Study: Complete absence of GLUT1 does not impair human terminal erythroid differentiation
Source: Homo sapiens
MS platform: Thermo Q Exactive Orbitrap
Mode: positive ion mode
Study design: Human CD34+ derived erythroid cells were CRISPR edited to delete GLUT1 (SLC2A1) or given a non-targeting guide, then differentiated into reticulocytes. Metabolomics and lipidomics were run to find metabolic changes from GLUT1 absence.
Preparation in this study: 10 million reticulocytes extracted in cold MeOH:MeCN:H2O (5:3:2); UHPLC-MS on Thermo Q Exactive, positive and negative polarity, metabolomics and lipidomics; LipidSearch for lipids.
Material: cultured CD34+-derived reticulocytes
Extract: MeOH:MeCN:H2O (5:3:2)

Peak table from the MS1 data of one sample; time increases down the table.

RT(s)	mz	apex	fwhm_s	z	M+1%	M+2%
194	150.090	7.8e3	12	-	-	-
194	149.095	7.8e3	4	-	-	-
194	98.061	6.9e3	7	-	-	-
194	371.162	6.8e3	3	-	-	-
194	180.077	6.7e3	5	-	-	-
194	206.103	6.5e3	3	-	-	-
194	127.050	6.2e3	7	-	-	-
194	862.509	5.7e3	8	-	-	-
194	437.345	5.2e3	3	-	-	-
194	139.050	8.5e3	20	-	-	-
194	229.136	6.5e3	26	-	-	-
194	166.117	6.0e3	6	-	-	-
194	749.529	5.6e3	5	-	-	-
195	136.087	9.8e4	7	1	8	-
195	124.051	7.0e4	7	-	-	-
195	70.066	5.8e4	15	-	-	-
195	161.082	4.7e4	18	-	-	-
195	155.129	4.6e4	7	-	-	-
195	148.087	3.9e4	19	-	-	-
195	135.079	3.5e4	7	-	-	-
195	84.064	3.2e4	15	-	-	-
195	108.056	2.9e4	7	-	-	-
195	160.074	2.4e4	7	-	-	-
195	154.097	2.0e4	17	-	-	-
195	111.056	1.8e4	19	-	-	-
195	200.093	1.7e4	19	-	-	-
195	129.066	1.4e4	6	-	-	-
195	115.087	1.4e4	18	-	-	-
195	100.051	1.2e4	11	-	-	-
195	127.106	1.2e4	10	-	-	-
195	218.103	1.1e4	22	-	-	-
195	129.102	1.0e4	15	-	-	-
195	111.079	9.9e3	15	-	-	-
195	73.077	9.4e3	29	-	-	-
195	79.042	9.4e3	8	-	-	-
195	150.066	9.3e3	27	-	-	-
195	90.056	7.7e3	13	-	-	-
195	163.061	7.6e3	6	-	-	-
195	133.063	6.7e3	6	-	-	-
195	87.092	1.6e5	4	1	5	-
195	97.077	1.1e5	7	-	-	-
195	98.072	9.3e4	15	-	-	-
195	128.118	8.5e4	7	-	-	-
195	138.066	5.2e4	7	-	-	-
195	71.061	4.3e4	12	-	-	-
195	383.330	3.6e4	6	1	27	-
195	121.064	3.4e4	17	-	-	-
195	152.082	3.4e4	17	-	-	-
195	72.045	2.8e4	17	-	-	-
195	112.051	2.7e4	12	-	-	-
195	107.061	2.6e4	16	-	-	-
195	141.085	2.2e4	8	-	-	-
195	165.077	2.0e4	7	-	-	-
195	84.056	2.0e4	5	-	-	-
195	115.050	1.9e4	8	-	-	-
195	100.040	1.9e4	12	-	-	-
195	101.108	1.6e4	12	-	-	-
195	112.063	1.6e4	24	-	-	-
195	75.056	1.6e4	13	-	-	-
195	139.074	1.6e4	6	-	-	-
195	84.081	1.5e4	51	-	-	-
195	167.093	1.4e4	18	-	-	-
195	142.134	1.1e4	16	-	-	-
195	142.097	1.1e4	34	-	-	-
195	103.087	1.1e4	18	-	-	-
195	137.107	1.0e4	43	-	-	-
195	159.066	1.0e4	16	-	-	-
195	188.093	9.9e3	24	-	-	-
195	105.045	9.9e3	22	-	-	-
195	543.388	9.3e3	3	-	-	-
195	86.037	7.2e3	3	-	-	-
195	255.058	5.7e3	6	-	-	-
196	284.294	2.1e5	4	1	20	-
196	482.324	2.7e4	12	1	27	-
196	504.305	9.2e3	14	-	-	-
196	512.416	5.9e3	5	-	-	-
196	116.082	5.4e3	11	-	-	-
196	702.539	9.8e3	59	-	-	-
196	720.545	7.5e3	27	-	-	-
196	421.378	6.5e3	3	-	-	-
196	773.622	6.5e3	5	-	-	-
197	310.310	6.4e4	3	-	-	-
197	254.157	1.3e4	68	-	-	-
197	785.647	1.0e4	32	-	-	-
197	329.771	9.6e3	7	-	-	-
197	797.523	8.8e3	29	-	-	-
197	408.368	8.7e3	24	-	-	-
197	850.552	7.6e3	9	-	-	-
197	533.473	7.1e3	3	-	-	-
197	610.183	6.8e3	17	-	-	-
197	429.372	6.5e3	4	-	-	-
197	146.117	5.5e3	3	-	-	-
198	772.522	3.8e4	48	-	-	-
198	795.570	1.9e4	33	-	-	-
198	510.488	1.9e4	5	1	35	-
198	741.194	1.4e4	4	1	70	59
198	492.477	8.2e3	4	-	-	-
198	191.093	7.8e3	8	-	-	-
198	148.097	5.7e3	5	-	-	-
198	776.231	2.0e5	4	1	72	56
